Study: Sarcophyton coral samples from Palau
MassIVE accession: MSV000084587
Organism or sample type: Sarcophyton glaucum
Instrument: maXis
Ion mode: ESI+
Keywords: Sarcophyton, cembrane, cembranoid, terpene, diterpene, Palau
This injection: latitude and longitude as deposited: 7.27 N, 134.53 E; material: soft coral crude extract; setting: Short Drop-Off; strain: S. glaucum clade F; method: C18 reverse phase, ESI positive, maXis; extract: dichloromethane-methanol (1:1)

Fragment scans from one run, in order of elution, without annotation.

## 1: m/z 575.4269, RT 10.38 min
peak_mz: 575.4263 463.2974 323.1864 464.3003 573.4452 351.1674 317.2334 572.5075 321.1689 165.1050 352.1732 465.3043 572.4638 145.0739 317.1947 159.0915 161.1060 573.5471 121.0739 177.1067 131.0573 109.0726
Height: 999 224 109 91 77 47 24 15 15 12 12 12 11 11 10 10 10 10 9 8 8 8

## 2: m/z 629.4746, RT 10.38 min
peak_mz: 629.4742 627.4630 626.5349 371.2077 265.1603 627.9611 374.2352 405.2896 372.2161 247.1502 373.2240 375.2408 406.2915 293.1570 310.2619 321.3248 567.4530 149.0722 311.2106 571.4664 84.9946 297.1942
Height: 999 152 117 101 69 66 57 48 26 24 24 24 17 15 14 14 12 12 10 10 10 9

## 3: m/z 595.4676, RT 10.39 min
peak_mz: 595.4660 341.1968 593.4459 339.1812 339.2171 337.2005 337.1684 343.2167 592.4713 340.2206 340.1858 539.4365 592.4252 342.1964 189.1075 567.4821 135.0538 81.0380 535.4091 537.4218 311.1881 325.2075
Height: 999 232 207 154 94 45 45 44 43 43 38 31 29 27 26 26 26 26 24 23 23 23

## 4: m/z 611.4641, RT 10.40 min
peak_mz: 611.4649 355.2144 609.4490 357.2309 356.2172 353.2011 608.4283 354.2005 327.2175 358.2351 308.2837 555.4376 135.0879 325.1967 551.4376 307.2939 119.0560 111.0501 554.4606 359.2148 159.0910 323.1929
Height: 999 230 142 80 67 67 66 22 19 16 14 12 11 11 10 10 10 10 10 9 9 8

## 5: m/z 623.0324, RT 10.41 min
peak_mz: 623.0303 540.0043 365.1988 621.4502 477.9849 558.0152 475.9876 393.9634 561.4253 455.9844 415.9647 413.9716 366.2032 371.2105 541.0056 351.9482 331.9401 563.4381 369.2343 565.4557 367.2118 562.4320
Height: 999 816 682 582 338 238 206 176 174 160 151 128 124 119 118 80 80 78 68 64 58 53

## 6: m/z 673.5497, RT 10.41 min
peak_mz: 673.5461 417.3010 670.5049 671.5065 310.2622 418.3026 558.3770 563.3532 374.2614 414.2184 564.3621 381.3451 611.4626 612.4671 451.2242 161.1116 173.1060 559.3866 415.2597 341.1969 603.4214 179.1212
Height: 999 520 237 215 126 108 105 87 68 43 36 34 32 29 26 25 25 24 22 22 21 20

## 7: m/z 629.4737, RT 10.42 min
peak_mz: 627.4890 626.5346 371.2096 629.4785 374.2364 474.3077 372.2101 530.3755 586.4384 321.3148 343.2153 373.2267 84.9950 297.1904 627.9631 567.4756 375.2393 311.2108 310.2595 144.0744 569.4525 370.2371
Height: 999 850 812 649 194 180 173 133 126 120 118 114 113 106 87 83 82 75 65 59 59 56

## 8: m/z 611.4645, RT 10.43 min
peak_mz: 611.4639 355.2154 608.4217 609.4485 356.2171 353.1973 357.2282 358.2307 325.2032 307.3001 93.0375 354.2001 341.1966 150.0409 609.3441 551.4420 105.0382
Height: 999 215 125 103 59 33 30 13 7 7 7 7 7 6 6 6 5

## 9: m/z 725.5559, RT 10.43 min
peak_mz: 725.5569 469.3085 470.3119 593.5151 723.5599 337.2599 723.5336 685.4371 471.3121 722.5613 722.5248 594.5133 495.2596 497.3455 97.0706
Height: 999 331 91 24 22 21 21 21 18 16 14 11 10 8 7

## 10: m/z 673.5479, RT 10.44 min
peak_mz: 673.5414 671.4910 417.3009 670.5091 563.3533 381.3427 671.6055 124.0149 418.3006 149.1080 558.3771 415.2410 564.3582 370.2697 400.2849 375.2422 306.2669 147.0903 161.1106 121.0736 123.0899 215.1585
Height: 999 135 128 116 74 51 35 30 30 29 27 27 26 25 24 24 23 22 20 19 18 18

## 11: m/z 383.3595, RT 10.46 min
peak_mz: 147.0909 161.1090 383.3583 95.0532 119.0572 109.0703 175.1261 133.0745 135.0887 107.0542 149.1070 215.1604 105.0389 93.0375 121.0725 123.0897 189.1415 148.0951 201.1424 187.1243 203.1579 137.1052
Height: 999 852 640 502 439 427 384 380 376 357 304 236 222 213 205 194 189 152 144 124 123 122

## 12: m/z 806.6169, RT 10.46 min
peak_mz: 806.6159 184.0531 803.6238 804.6019 496.3239
Height: 999 16 9 8 6

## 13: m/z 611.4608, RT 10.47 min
peak_mz: 611.4539 609.4487 355.2139 357.2309 608.4265 353.1988 356.2157 358.2299 327.2153 149.1071 377.2973 608.5947 105.0405 354.2012 165.0661 95.0549 109.0752 123.0516 147.0890 178.8785 133.0723 307.1942
Height: 999 302 221 173 101 88 40 34 27 23 22 20 19 18 16 15 14 14 14 14 13 13

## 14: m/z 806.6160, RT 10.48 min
peak_mz: 806.6161 184.0509 803.6153
Height: 999 6 5

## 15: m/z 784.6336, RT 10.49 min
peak_mz: 276.2545 586.5551 277.2574 328.3094 604.5667 259.2267 587.5583 424.3729 294.2665 766.6202 588.5704 605.5687 767.6239 425.3752 394.3596 329.3127 406.3618 589.5743 147.0916 247.2262 574.5531 366.3273
Height: 999 318 247 206 184 181 167 142 114 113 99 82 72 52 44 44 41 35 33 33 31 31

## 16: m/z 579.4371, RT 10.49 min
peak_mz: 579.4358 325.2023 577.4232 323.1866 324.1913 175.0891 327.2204 326.2085 576.4368 159.0922 149.1059 321.1742 135.0908 282.2697 133.0751 339.1862 163.0516 119.0572 81.0358 147.0557 163.1261 137.1048
Height: 999 243 230 222 63 34 31 26 21 20 20 20 19 19 18 17 17 16 15 15 14 14

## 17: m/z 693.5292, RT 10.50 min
peak_mz: 693.5294 411.2658 436.2809 651.4805 438.2937 412.2632 630.5462 690.5106 691.5414 353.2221 691.4992 437.2841
Height: 999 33 13 11 9 8 7 6 6 6 6 5

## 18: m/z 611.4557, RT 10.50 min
peak_mz: 611.4613 357.2319 355.2153 609.4520 353.1979 358.2339 356.2171 608.4336 608.4670 327.2194 340.3053 165.0672 359.2337 107.0548 592.5980 181.1008 310.2989 354.1998 135.0906 137.0693 308.1913 215.1260
Height: 999 416 353 319 167 85 74 66 65 60 51 32 32 31 30 30 27 26 26 26 25 24

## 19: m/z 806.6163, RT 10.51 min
peak_mz: 806.6158 184.0521 803.6227
Height: 999 11 5

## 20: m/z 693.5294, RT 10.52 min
peak_mz: 693.5286 411.2643 630.5469 438.2938 374.2961 631.5475 691.4708 436.2816 651.4831 439.3019 186.1283 690.5503 412.2732 691.5508 152.0423 317.2369 545.4884 652.4888 335.2485 437.2773 353.2139 376.2986
Height: 999 46 41 35 24 22 10 10 10 9 9 9 9 8 8 8 7 7 6 6 6 5

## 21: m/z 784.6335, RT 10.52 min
peak_mz: 276.2543 586.5551 277.2563 259.2274 328.3092 604.5660 766.6237 587.5593 424.3699 294.2673 588.5660 605.5716 767.6240 329.3129 406.3619 247.2254 394.3577 574.5611 260.2297 295.2695 135.0924 147.0917
Height: 999 281 222 190 165 120 111 106 101 86 84 64 56 47 47 43 40 38 32 32 31 30

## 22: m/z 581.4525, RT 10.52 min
peak_mz: 581.4528 579.4373 325.2028 323.1869 326.2050 327.2167 324.1895 327.1822 579.3506 578.4214 578.4899 105.0388 579.6561 578.5866 537.4674 171.0947 282.2647 199.1284 161.0722 578.5395 149.1054 329.1936
Height: 999 237 154 114 31 27 24 23 12 11 8 8 8 7 7 6 6 6 6 6 5 5

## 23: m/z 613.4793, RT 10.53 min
peak_mz: 613.4786 611.4634 357.2301 355.2143 358.2336 610.4570 356.2196 359.2406 307.2995 611.3520 340.3111 360.2350 354.2068 353.1974 135.0904 308.2916 107.0556 611.3108 592.6022 123.0156 610.3463 84.9950
Height: 999 502 203 196 62 61 53 30 22 16 15 13 13 13 11 11 11 11 11 11 11 11

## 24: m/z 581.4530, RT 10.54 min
peak_mz: 581.4522 325.2023 579.4370 323.1863 326.2045 327.2171 324.1878 327.1842 579.3511 578.4845 578.4282 538.4692 328.2205 133.0760 537.4650 161.1098 131.0595 109.0705 329.2282 119.0575 159.0934 578.5720
Height: 999 214 202 140 47 38 24 13 11 10 8 7 7 7 7 7 7 6 6 6 6 6

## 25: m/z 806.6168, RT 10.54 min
peak_mz: 806.6156 184.0517 804.6138 803.6162 496.3177 124.0568 224.1837 552.3737 738.5666 331.2423 109.0707 786.5530
Height: 999 27 21 18 7 7 6 6 5 5 5 5

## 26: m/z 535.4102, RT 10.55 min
peak_mz: 535.4089 264.2547 307.1905 282.2659 95.0169 308.1938 265.2575 147.0903 252.2518 149.0691 107.0545 93.0375 163.0879 135.0903 119.0564 121.0744 133.0759 532.4406 131.0574 532.3680 159.0943 533.4238
Height: 999 271 246 118 63 54 48 43 40 36 29 27 26 25 25 23 21 19 19 19 18 17

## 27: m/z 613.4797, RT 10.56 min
peak_mz: 613.4792 611.4651 355.2144 357.2305 356.2210 610.4812 358.2319 610.4453 359.2396 340.3094 327.2156 122.0690 307.2952 165.0648 341.3170 593.6082 297.1927
Height: 999 693 336 288 76 66 62 50 42 27 23 18 18 16 16 15 15

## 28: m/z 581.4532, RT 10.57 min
peak_mz: 581.4529 579.4380 325.2017 323.1877 326.2047 327.2143 324.1900 537.4629 329.1998 229.1345 301.2013 119.0584 578.4241 578.5013 579.3364 95.0525 123.0112 235.1134 133.0746 175.0908
Height: 999 316 254 76 71 37 18 15 14 12 12 10 9 8 8 8 7 7 7 6

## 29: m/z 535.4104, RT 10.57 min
peak_mz: 264.2540 535.4080 282.2647 307.1909 265.2578 252.2518 95.0163 283.2690 532.4302 135.0894 533.4915 145.0746 308.1977 121.0737 170.1303 533.3690 533.3364 131.0558 163.0893 533.4410 520.5032 149.0723
Height: 999 669 193 157 100 72 72 39 32 31 31 31 29 29 28 27 25 23 23 22 21 21

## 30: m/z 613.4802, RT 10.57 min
peak_mz: 611.4623 613.4788 357.2288 355.2163 610.4574 356.2171 354.2012 358.2360 340.3083 359.2446 557.4511 359.2177 361.2230 353.2022 122.0673 135.0882 144.0777 327.2245 119.0565 301.1927 310.2926 133.0724
Height: 999 976 332 307 134 119 76 45 43 42 37 33 33 32 29 29 28 28 25 25 23 23

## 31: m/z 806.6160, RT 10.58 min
peak_mz: 806.6150 804.6128 184.0514 803.6422 803.5535 738.5905 741.5831 746.5238 128.1170 226.9404 641.5721 485.3529 735.5582 277.1293 447.2911 149.0704 196.0553 308.2893 347.1860
Height: 999 38 26 25 17 14 13 13 12 11 9 9 9 9 9 8 8 8 8

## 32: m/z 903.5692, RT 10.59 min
peak_mz: 625.2670 903.5692 626.2695 538.2543 565.2427 885.5591 607.2540 537.2465 886.5603 566.2487 503.2412 581.2765 539.2601 624.2570 627.2710 608.2583 521.2544 606.2473 582.2773 504.2440 887.5658 567.2556
Height: 999 901 367 358 298 275 188 166 150 141 130 118 117 91 86 74 70 49 43 43 39 32

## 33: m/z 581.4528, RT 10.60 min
peak_mz: 581.4536 325.2022 579.4400 323.1864 326.2049 327.2179 301.2002 324.1889 105.0383 327.1835 578.4937 578.5805 299.2932 579.3079 282.2657 329.1967 578.4482 107.0541 241.1823 119.0580 300.3157 579.6738
Height: 999 262 198 79 65 27 23 21 14 12 10 9 9 8 7 7 7 7 7 7 7 6

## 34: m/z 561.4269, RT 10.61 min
peak_mz: 561.4255 559.5159 559.4814 307.1910 559.3774 558.4557 149.0734 558.5079 95.0185 308.1903 282.2629 121.0718 305.2352 302.2711 383.8463 105.0407 159.0967 503.2916 303.1768 133.0720 109.0709 199.1311
Height: 999 248 207 195 145 103 87 80 70 58 57 56 50 47 40 38 37 33 33 30 29 28

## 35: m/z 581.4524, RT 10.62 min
peak_mz: 581.4521 579.4406 325.2024 323.1861 326.2071 327.2173 301.2002 324.1896 329.1944 121.0730 578.6636 295.1751 105.0392 300.3134 173.1118 299.2954 109.0692 327.1799 579.2945 157.0737 329.2373 579.5745
Height: 999 345 322 132 67 59 52 29 28 27 25 22 21 15 14 14 14 14 14 14 14 14

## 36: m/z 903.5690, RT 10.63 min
peak_mz: 903.5669 625.2690 565.2442 626.2664 607.2590 538.2637 537.2499 885.5574 539.2609 566.2466 886.5651 627.2684 623.2830 901.5906 624.2896 900.6829 581.2780 901.7094 608.2574 504.2392 887.5815 226.9339
Height: 999 998 377 359 346 303 265 236 191 174 167 160 152 141 103 101 100 95 92 83 71 70

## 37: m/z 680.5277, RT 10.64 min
peak_mz: 680.5277 616.5277 424.2777 677.5352 426.2918 617.5269 425.2821 360.2798 678.5262 361.2784 427.2904 362.2893 678.4514 677.4558 545.4894 613.5279 615.5204 618.5375 399.2565 383.2457 339.2361 325.2032
Height: 999 378 358 185 185 143 100 95 68 43 42 35 32 29 27 26 26 24 22 18 17 17

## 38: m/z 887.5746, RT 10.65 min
peak_mz: 609.2712 591.2595 887.5723 610.2733 592.2617 608.2645 549.2445 559.2326 611.2731 885.5560 531.2358 884.6304 593.2668 870.5621 869.5679 548.2429 885.6128 550.2562 607.2578 759.5317 818.6047 532.2359
Height: 999 694 684 446 336 233 138 84 80 79 78 73 66 58 55 55 49 47 45 30 30 27

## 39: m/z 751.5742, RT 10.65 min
peak_mz: 751.5731 748.6310 469.3091 749.5797 749.6295 325.2050 347.2086 694.5457 681.5197 371.1787 182.0562 748.5219 617.5296 691.5099 704.5306 361.2639 749.4287 184.0570 747.6218 470.3038 109.0672 695.5359
Height: 999 30 21 14 12 12 10 8 8 8 8 8 6 6 6 6 6 5 5 5 5 5

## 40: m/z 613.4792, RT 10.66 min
peak_mz: 613.4798 357.2318 611.4648 355.2139 610.4839 358.2360 356.2188 354.2003 359.2207 340.3154 611.3348 322.2951 308.2806 466.3398 294.2619 210.1246 571.4927 610.4107 377.2994 611.3839 307.3012 325.1889
Height: 999 236 216 80 69 45 29 20 19 19 16 13 12 11 10 9 9 9 9 8 8 8

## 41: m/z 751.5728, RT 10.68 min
peak_mz: 751.5723 469.3059 694.5449 748.6296 749.5825 470.3184 709.5204 695.5483 748.5638
Height: 999 32 12 11 8 8 7 6 5

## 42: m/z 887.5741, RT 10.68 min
peak_mz: 591.2601 609.2699 592.2626 887.5710 610.2730 608.2619 869.5641 531.2396 559.2344 593.2678 549.2484 884.6265 870.5701 885.6327 548.2394 532.2387 611.2793 550.2499 590.2521 560.2395 885.5505
Height: 999 573 386 220 174 150 105 101 95 88 85 72 67 47 45 38 31 30 25 24 22

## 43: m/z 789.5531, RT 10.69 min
peak_mz: 789.5536 786.5906 279.0732 729.5295 787.5935 297.0821 730.5311 617.4032 207.0800 677.4200 251.0756 731.5417 678.4282 674.4637 353.1508 280.0757 261.0606 235.0809 618.4045 184.0531 505.2712 565.3003
Height: 999 146 115 94 79 68 48 48 32 31 26 23 22 21 20 20 19 19 18 18 15 15

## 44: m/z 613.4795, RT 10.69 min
peak_mz: 613.4796 357.2303 611.4642 358.2316 355.2166 359.2206 610.4890 610.4462 356.2138 610.5640 549.4240 555.4418 572.5034 592.5986 146.0808 327.2158
Height: 999 221 117 56 53 21 16 13 9 8 8 7 5 5 5 5

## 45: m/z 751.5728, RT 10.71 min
peak_mz: 751.5712 694.5455 469.3109 748.6378 749.5701 695.5441 748.5528 747.6357 749.6399 325.2018 480.3036 630.5468 182.0581 684.5519
Height: 999 52 35 21 21 19 15 11 9 8 7 7 6 5

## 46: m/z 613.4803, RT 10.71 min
peak_mz: 613.4792 357.2300 611.4647 358.2344 355.2115 610.4885 359.2258 356.2144 343.2152 235.1163 353.1993 592.5989 197.0573 581.4617 359.1642 611.3187 593.6149 340.3066 503.4358 565.5725 296.2834 307.1787
Height: 999 240 196 71 61 45 22 13 12 11 11 11 10 10 10 10 9 9 9 8 8 8

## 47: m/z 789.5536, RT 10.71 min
peak_mz: 789.5517 786.5878 729.5331 297.0832 279.0728 787.5976 617.4039 730.5341 677.4265 678.4287 235.0780 618.4044 280.0725 261.0577 505.2776 674.4557 673.4714 207.0815 353.1483 251.0772 233.0613 731.5442
Height: 999 127 114 98 94 90 58 53 39 30 26 26 24 22 21 20 19 19 19 18 18 15

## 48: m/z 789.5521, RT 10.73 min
peak_mz: 789.5536 279.0723 297.0839 786.5908 787.5895 729.5306 730.5337 677.4276 617.4077 787.6454 251.0740 261.0618 235.0797 353.1498 280.0751 233.0620 207.0835 298.0896 678.4291 205.0651 673.4533 731.5297
Height: 999 172 125 124 108 107 51 45 45 38 37 36 30 29 27 24 23 21 17 15 13 13

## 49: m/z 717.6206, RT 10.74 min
peak_mz: 416.3124 352.3117 108.0171 417.3156 353.3158 714.5222 398.3008 715.5466 418.3117 349.1892 334.2992 715.0316 716.0270 579.4344 369.3412 399.3038 714.0201 350.1851 325.2630 354.3131
Height: 999 880 264 261 199 136 86 82 82 77 58 45 33 32 30 28 27 24 24 22

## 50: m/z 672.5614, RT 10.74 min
peak_mz: 352.3109 416.3117 353.3145 108.0170 669.5562 417.3173 670.5436 422.3052 612.5292 334.3000 607.4698 669.5027 90.0038 398.3011 604.5300 418.3268 358.2930 434.3535 669.3389 354.3171 95.0543 268.2173
Height: 999 323 312 196 141 137 123 123 75 71 69 67 58 49 48 46 37 35 32 30 30 28

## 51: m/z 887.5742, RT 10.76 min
peak_mz: 591.2599 609.2701 592.2638 887.5720 610.2731 869.5621 608.2629 885.5590 593.2646 531.2365 559.2304 884.6245 549.2490 870.5709 611.2735 885.6392 532.2380 607.2551 548.2430 871.5719 560.2346 550.2539
Height: 999 539 429 272 193 152 136 106 91 88 83 79 70 70 61 44 42 32 31 27 25 25

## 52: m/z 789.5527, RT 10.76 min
peak_mz: 789.5544 279.0731 297.0831 729.5285 787.6055 786.5950 617.4063 233.0634 261.0624 677.4302 730.5366 280.0730 353.1479 298.0901 731.5433 678.4337 785.6381 207.0795 234.0699 223.0830 235.0771 679.4568
Height: 999 255 231 115 59 55 53 47 46 39 36 33 32 25 24 21 20 18 18 16 16 16

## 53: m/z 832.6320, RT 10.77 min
peak_mz: 832.6322 829.6425 830.6425 404.3441 694.5475 830.1060 523.2299 421.2481 224.1832 355.1723 719.4770 210.1678 553.2847 791.6055 607.3410 695.5605 761.5574 430.3262 419.2580 829.5360 420.2471 707.5095
Height: 999 43 34 17 17 15 14 11 10 10 10 9 9 9 8 8 8 8 8 7 7 7

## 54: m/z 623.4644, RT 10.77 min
peak_mz: 623.4671 540.0024 477.9868 367.2149 558.0124 563.4410 393.9642 475.9887 84.9942 541.0074 455.9826 369.2316 331.9468 289.9333 415.9676 351.9498 99.0121 413.9713 621.4485 564.4524 341.1943 457.9862
Height: 999 724 252 186 185 173 161 146 129 117 108 103 87 85 82 76 73 72 71 66 49 48

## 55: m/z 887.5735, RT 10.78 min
peak_mz: 591.2596 609.2696 592.2629 887.5722 610.2740 608.2615 885.5580 531.2369 869.5631 559.2330 593.2660 549.2457 870.5658 607.2547 611.2754 548.2404 532.2413 550.2503 560.2380 820.6277 871.5693 590.2512
Height: 999 477 424 277 206 146 143 118 117 98 85 78 78 64 44 44 41 38 35 31 25 23

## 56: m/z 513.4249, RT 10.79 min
peak_mz: 513.4254 256.2484 283.2470 257.2514 284.2531 511.2479 510.5837 311.2817 282.2604 274.2619 169.0221 237.0945 229.2213 511.4180 423.2267 119.0570 363.8035 325.1490 135.0907 510.2532 310.3026
Height: 999 113 108 41 25 22 21 18 18 17 13 12 12 12 11 11 11 10 10 10 10

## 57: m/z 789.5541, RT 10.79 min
peak_mz: 789.5535 279.0726 297.0837 787.6041 787.6371 251.0746 729.5314 786.6251 786.5847 280.0752 617.3994 677.4295 353.1553 298.0900 233.0610 730.5375 618.3998 409.2148 261.0592 354.1532 505.2782 205.0639
Height: 999 367 274 79 77 63 63 59 55 52 49 46 43 36 35 34 31 29 28 21 19 18

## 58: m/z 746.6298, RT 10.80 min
peak_mz: 746.6297 184.0514 182.0561 743.5883 744.5779 743.5552 744.0500 375.2447 183.0589 745.0546 607.5469 349.1870 185.0554 376.2427 490.3822 434.3590 743.4561 133.0715 322.2361 571.4835 377.2160 398.3024
Height: 999 460 248 151 120 120 97 46 35 35 28 20 19 19 11 10 10 10 10 10 10 10

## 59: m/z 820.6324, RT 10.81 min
peak_mz: 820.6318 759.5397 818.6209 760.5407 817.6529 184.0507 635.5336
Height: 999 17 16 14 11 8 6

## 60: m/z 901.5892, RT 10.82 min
peak_mz: 591.2589 592.2620 901.5853 623.2858 625.2703 869.5646 607.2484 531.2372 563.2639 624.2875 870.5637 622.2785 619.2911 898.5979 620.2959 559.2365 899.5983 609.2445 626.2629 885.5544 560.2473 565.2454
Height: 999 356 280 245 176 121 120 117 110 103 103 97 91 90 84 84 73 65 58 49 48 48
